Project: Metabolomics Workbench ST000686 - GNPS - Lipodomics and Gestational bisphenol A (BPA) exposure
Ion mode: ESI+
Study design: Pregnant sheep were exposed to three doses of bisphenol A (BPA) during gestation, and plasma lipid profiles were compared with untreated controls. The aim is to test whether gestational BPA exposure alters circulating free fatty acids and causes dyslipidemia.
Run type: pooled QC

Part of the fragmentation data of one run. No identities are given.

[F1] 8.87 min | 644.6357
> 250.2529:2%
> 262.2514:14%
> 264.2574:1%
> 264.2737:1%
> 276.2694:1%
> 280.2636:3%
> 342.3065:3%
> 343.3082:4%
> 354.3719:1%
> 364.3052:3%
> 607.5625:1%
> 609.5734:25%
> 614.6309:1%
> 626.6185:4%
> 626.6380:4%
> 642.5939:3%
> 644.6409:100%

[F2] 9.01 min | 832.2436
> 184.0716:3%
> 207.0306:1%
> 221.0833:5%
> 266.9984:2%
> 281.0509:8%
> 295.1018:1%
> 299.0591:1%
> 341.0172:3%
> 355.0692:28%
> 415.0351:3%
> 429.0890:5%
> 489.0544:1%
> 503.1073:5%
> 577.1270:1%
> 649.5195:3%
> 773.5114:2%
> 815.2218:1%
> 832.2416:100%

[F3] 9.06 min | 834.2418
> 184.0725:20%
> 355.0706:11%
> 356.0706:5%
> 357.0703:7%
> 521.4559:5%
> 523.4656:5%
> 535.4382:7%
> 537.4608:6%
> 549.4855:6%
> 561.4490:10%
> 575.4975:5%
> 651.5364:11%
> 775.5209:12%
> 775.5406:5%
> 775.5817:5%
> 817.6956:20%
> 831.8951:5%
> 834.2422:100%

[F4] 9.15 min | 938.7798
> 285.2198:4%
> 311.2342:5%
> 575.5015:15%
> 576.5068:3%
> 577.5173:4%
> 599.5052:4%
> 601.5182:44%
> 603.5317:7%
> 621.4879:7%
> 623.5019:11%
> 647.4998:10%
> 903.7438:100%
> 919.7393:32%
> 920.7672:5%

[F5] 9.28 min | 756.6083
> 184.0728:2%
> 337.2413:20%
> 355.2523:6%
> 397.2923:2%
> 416.3087:1%
> 696.5872:32%
> 756.6084:100%

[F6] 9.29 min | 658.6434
> 360.3514:18%
> 640.6293:100%
> 658.6489:82%

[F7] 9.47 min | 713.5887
> 183.1722:3%
> 345.2409:8%
> 411.3437:5%
> 412.3501:6%
> 439.3787:51%
> 440.3819:99%
> 467.4093:30%
> 468.4133:55%
> 495.4411:39%
> 496.4442:100%
> 523.4724:12%
> 524.4748:35%
> 551.5046:6%
> 552.5074:20%

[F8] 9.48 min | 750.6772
> 88.1122:21%
> 439.3788:4%
> 451.3782:4%
> 453.3947:3%
> 463.3786:2%
> 465.3928:2%
> 467.4118:2%
> 477.3952:6%
> 479.4088:3%
> 491.4058:3%
> 493.4266:4%
> 521.4586:5%
> 549.4880:12%
> 561.4926:2%
> 577.5151:2%
> 591.5360:1%
> 733.5841:1%
> 750.6731:100%

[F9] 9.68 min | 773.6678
> 184.0724:6%
> 243.2121:2%
> 257.2125:2%
> 261.2215:8%
> 317.2494:2%
> 443.3949:2%
> 467.4126:1%
> 491.4087:1%
> 493.4254:1%
> 495.4407:12%
> 517.4274:8%
> 517.4691:2%
> 545.4567:5%
> 573.4904:8%
> 601.5236:3%
> 730.4765:1%
> 755.6550:12%
> 773.6653:100%

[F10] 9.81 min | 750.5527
> 88.1131:17%
> 361.2704:2%
> 387.2893:3%
> 467.4128:3%
> 468.4163:11%
> 493.4308:5%
> 494.4284:2%
> 496.4435:3%
> 521.4613:1%
> 523.4672:2%
> 549.4814:2%
> 550.4899:4%
> 577.5308:3%
> 578.5192:2%
> 715.6986:2%
> 745.6190:2%
> 745.6465:3%
> 750.5607:100%

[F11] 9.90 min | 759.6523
> 184.0719:47%
> 185.0754:6%
> 531.4402:1%
> 757.1525:2%
> 759.6459:100%

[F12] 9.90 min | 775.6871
> 184.0735:4%
> 185.0789:3%
> 313.2700:2%
> 491.4011:1%
> 493.4166:4%
> 495.4385:13%
> 501.4634:1%
> 519.4395:5%
> 521.4531:2%
> 523.4696:1%
> 549.4884:2%
> 575.5043:10%
> 603.5293:2%
> 715.4445:2%
> 743.7313:2%
> 757.5601:2%
> 757.6695:4%
> 775.6775:100%

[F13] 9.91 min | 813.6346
> 184.0720:100%
> 185.0764:5%
> 264.2684:4%
> 531.5349:5%
> 795.6835:5%
> 797.6592:20%

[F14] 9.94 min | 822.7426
> 184.0728:4%
> 522.4564:6%
> 523.4644:11%
> 524.4681:10%
> 525.4750:7%
> 526.4807:4%
> 547.4608:4%
> 548.4728:7%
> 549.4759:9%
> 550.4843:3%
> 575.4998:5%
> 576.4946:5%
> 577.5099:5%
> 578.5104:4%
> 603.5236:4%
> 604.5377:4%
> 805.7159:4%
> 822.7368:100%

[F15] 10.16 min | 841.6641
> 236.2364:16%
> 262.2525:21%
> 263.2555:7%
> 264.2672:24%
> 265.2713:16%
> 523.4672:8%
> 537.4849:10%
> 547.4810:9%
> 559.5637:11%
> 563.4993:11%
> 575.5038:9%
> 584.5744:9%
> 585.4882:14%
> 585.5811:20%
> 599.5008:16%
> 823.7097:8%
> 823.7306:12%
> 825.6960:100%

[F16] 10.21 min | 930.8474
> 102.1272:9%
> 603.5349:5%
> 623.5008:6%
> 645.4890:4%
> 647.4976:5%
> 648.6284:7%
> 649.5145:4%
> 650.6494:4%
> 912.8752:8%
> 927.7426:100%

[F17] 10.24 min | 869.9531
> 261.2202:13%
> 265.2691:12%
> 525.4669:23%
> 543.4815:23%
> 549.4870:11%
> 551.5048:12%
> 573.4908:21%
> 575.5048:15%
> 577.5209:20%
> 588.5988:11%
> 591.5342:10%
> 597.4886:15%
> 599.5034:92%
> 601.5175:10%
> 837.7404:18%
> 851.7325:11%
> 853.7228:10%
> 855.7454:100%

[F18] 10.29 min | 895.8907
> 88.1118:15%
> 339.2906:12%
> 525.4690:13%
> 551.5035:23%
> 575.5020:17%
> 577.5187:17%
> 578.5244:13%
> 597.4972:12%
> 599.5028:39%
> 603.5388:11%
> 613.6143:12%
> 614.6152:13%
> 623.5031:19%
> 625.5177:12%
> 829.7196:14%
> 863.7487:16%
> 879.7377:12%
> 881.7640:100%

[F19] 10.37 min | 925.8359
> 287.2370:10%
> 313.2528:9%
> 339.2899:12%
> 340.2931:7%
> 576.5070:8%
> 577.5201:21%
> 578.5241:36%
> 602.5244:11%
> 603.5364:57%
> 604.5398:100%
> 624.5084:10%
> 625.5207:34%
> 626.5245:83%
> 627.5356:9%
> 628.5393:17%
> 651.5359:20%
> 652.5397:44%
> 908.7827:70%

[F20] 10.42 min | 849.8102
> 549.4891:17%
> 550.4930:31%
> 551.5053:27%
> 552.5087:51%
> 575.5057:49%
> 576.5092:100%
> 577.5199:12%
> 578.5240:22%
> 603.5361:3%
> 604.5397:9%
> 832.7512:3%

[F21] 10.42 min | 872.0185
> 263.2568:7%
> 313.2778:9%
> 549.4919:17%
> 550.4922:30%
> 551.5042:41%
> 552.5081:46%
> 573.4897:16%
> 574.4954:12%
> 575.5035:100%
> 576.5081:88%
> 577.5185:23%
> 578.5269:23%
> 589.5203:6%
> 599.5026:43%
> 601.5189:8%
> 602.5231:7%
> 604.5396:14%
> 855.7466:24%

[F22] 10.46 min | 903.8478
> 577.5143:3%
> 578.5215:6%
> 579.5268:6%
> 580.5292:4%
> 600.5071:10%
> 601.5146:27%
> 602.5220:59%
> 603.5278:93%
> 604.5332:100%
> 605.5427:64%
> 606.5460:54%
> 607.5566:3%
> 628.5388:3%
> 629.5428:8%
> 630.5465:9%
> 868.7723:7%
> 886.7876:43%

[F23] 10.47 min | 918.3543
> 612.8863:12%
> 613.8931:100%
> 614.8973:12%
> 918.3550:86%

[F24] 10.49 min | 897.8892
> 264.2675:11%
> 576.5047:4%
> 577.5229:5%
> 590.5237:7%
> 598.4932:5%
> 599.4984:6%
> 600.5089:7%
> 601.5225:5%
> 602.5222:9%
> 614.5302:5%
> 614.6205:6%
> 615.5314:8%
> 623.5059:7%
> 624.5075:5%
> 641.5992:5%
> 879.7814:5%
> 880.7540:11%
> 894.7668:100%

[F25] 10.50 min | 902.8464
> 577.5170:8%
> 578.5231:12%
> 579.5269:16%
> 599.5030:7%
> 600.5085:21%
> 601.5161:45%
> 602.5242:80%
> 603.5289:100%
> 604.5394:59%
> 605.5433:68%
> 606.5541:8%
> 607.5572:8%
> 627.5367:3%
> 628.5400:13%
> 629.5433:19%
> 867.7741:7%
> 885.7847:47%
> 899.9030:3%

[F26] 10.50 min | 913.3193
> 287.2358:7%
> 591.5363:30%
> 592.5383:47%
> 608.8613:26%
> 609.8665:34%
> 610.8732:29%
> 611.8776:17%
> 612.8864:9%
> 613.5218:7%
> 614.5222:14%
> 623.4981:9%
> 625.5153:13%
> 626.5209:13%
> 855.7446:19%
> 895.8672:40%
> 896.7784:18%
> 905.7535:78%
> 913.3232:100%

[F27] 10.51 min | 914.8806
> 589.5186:12%
> 591.5347:10%
> 593.5430:6%
> 599.5040:5%
> 601.5194:69%
> 603.5350:10%
> 610.8731:15%
> 611.8798:18%
> 612.8863:11%
> 615.5347:100%
> 617.5496:83%
> 627.5353:16%
> 629.5499:10%
> 632.6347:17%
> 634.6495:28%
> 896.8814:20%
> 897.7917:26%
> 914.8848:64%

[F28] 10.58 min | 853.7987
> 551.4998:6%
> 552.5073:17%
> 553.5117:27%
> 554.5151:18%
> 577.5204:5%
> 578.5240:23%
> 579.5278:49%
> 580.5310:49%
> 607.5586:2%
> 853.7991:100%

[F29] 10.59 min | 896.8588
> 239.2341:6%
> 247.2405:7%
> 262.2536:4%
> 264.2676:63%
> 265.2511:14%
> 278.2841:3%
> 313.2712:4%
> 339.2843:3%
> 392.3916:4%
> 575.5031:21%
> 577.5176:100%
> 579.5341:17%
> 599.5011:4%
> 603.5333:89%
> 605.5465:4%
> 612.6094:18%
> 614.6228:60%
> 894.0067:3%

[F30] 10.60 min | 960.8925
> 102.0907:2%
> 102.1273:48%
> 577.5219:3%
> 603.5359:4%
> 604.5377:1%
> 925.8027:2%
> 943.8038:3%
> 957.7177:2%
> 957.7932:6%
> 960.8959:100%

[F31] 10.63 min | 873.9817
> 264.2672:7%
> 265.2704:8%
> 573.4859:10%
> 574.4915:15%
> 575.5035:100%
> 576.5078:63%
> 577.5184:79%
> 578.5245:10%
> 591.5345:28%
> 599.5032:20%
> 600.5067:38%
> 601.5187:81%
> 602.5226:10%
> 603.5358:21%
> 616.6270:9%
> 617.6337:7%
> 856.7511:27%
> 857.7659:14%

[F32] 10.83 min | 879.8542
> 577.5194:54%
> 578.5228:92%
> 579.5344:54%
> 580.5379:91%
> 605.5507:51%
> 606.5543:100%
> 862.7943:3%

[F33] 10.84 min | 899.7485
> 264.2693:1%
> 265.2731:1%
> 577.5194:1%
> 578.5248:1%
> 599.5035:2%
> 600.5048:1%
> 601.5200:1%
> 602.5222:1%
> 604.5390:1%
> 605.5517:1%
> 615.5259:1%
> 615.6277:1%
> 627.5336:1%
> 881.7922:1%
> 882.7725:1%
> 883.7773:14%
> 896.9093:1%
> 899.7520:100%

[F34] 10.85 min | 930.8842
> 575.5042:8%
> 577.5201:4%
> 601.5206:31%
> 603.5364:57%
> 605.5507:12%
> 629.5516:28%
> 631.5675:100%
> 633.5833:41%
> 657.5830:12%
> 913.8242:12%

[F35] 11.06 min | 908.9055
> 578.5241:7%
> 579.5341:25%
> 605.5527:18%
> 606.5556:64%
> 607.5616:100%
> 608.5716:36%
> 609.5740:40%
> 634.5870:8%
> 635.5951:24%

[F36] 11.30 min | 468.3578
> 159.0398:4%
> 188.0433:7%
> 189.0515:4%
> 202.0601:24%
> 244.1071:2%
> 257.1137:4%
> 425.3398:20%
> 453.3332:1%
> 468.3589:100%

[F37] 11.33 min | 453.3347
> 137.0581:1%
> 187.0368:23%
> 188.0419:2%
> 371.1659:1%
> 453.3347:100%

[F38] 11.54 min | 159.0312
> 54.9876:3%
> 54.9941:9%
> 71.9549:14%
> 98.9755:100%

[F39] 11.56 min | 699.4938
> 120.9658:1%
> 253.2541:1%
> 429.2405:1%
> 579.5369:21%
> 601.5164:27%
> 617.5176:1%
> 699.4948:100%

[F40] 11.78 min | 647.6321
> 57.0352:1%
> 57.0709:1%
> 71.0870:1%
> 85.1009:1%
> 95.0859:1%
> 99.1145:1%
> 235.0569:1%
> 279.0813:1%
> 309.3500:1%
> 365.3767:1%
> 587.8563:1%
> 645.5553:1%
> 647.6341:100%

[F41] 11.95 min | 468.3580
> 159.0403:3%
> 188.0432:8%
> 189.0512:5%
> 190.0589:1%
> 202.0594:19%
> 244.1060:1%
> 257.1143:3%
> 327.1953:2%
> 397.2711:1%
> 425.3404:18%
> 451.3615:1%
> 453.3315:3%
> 468.3575:100%
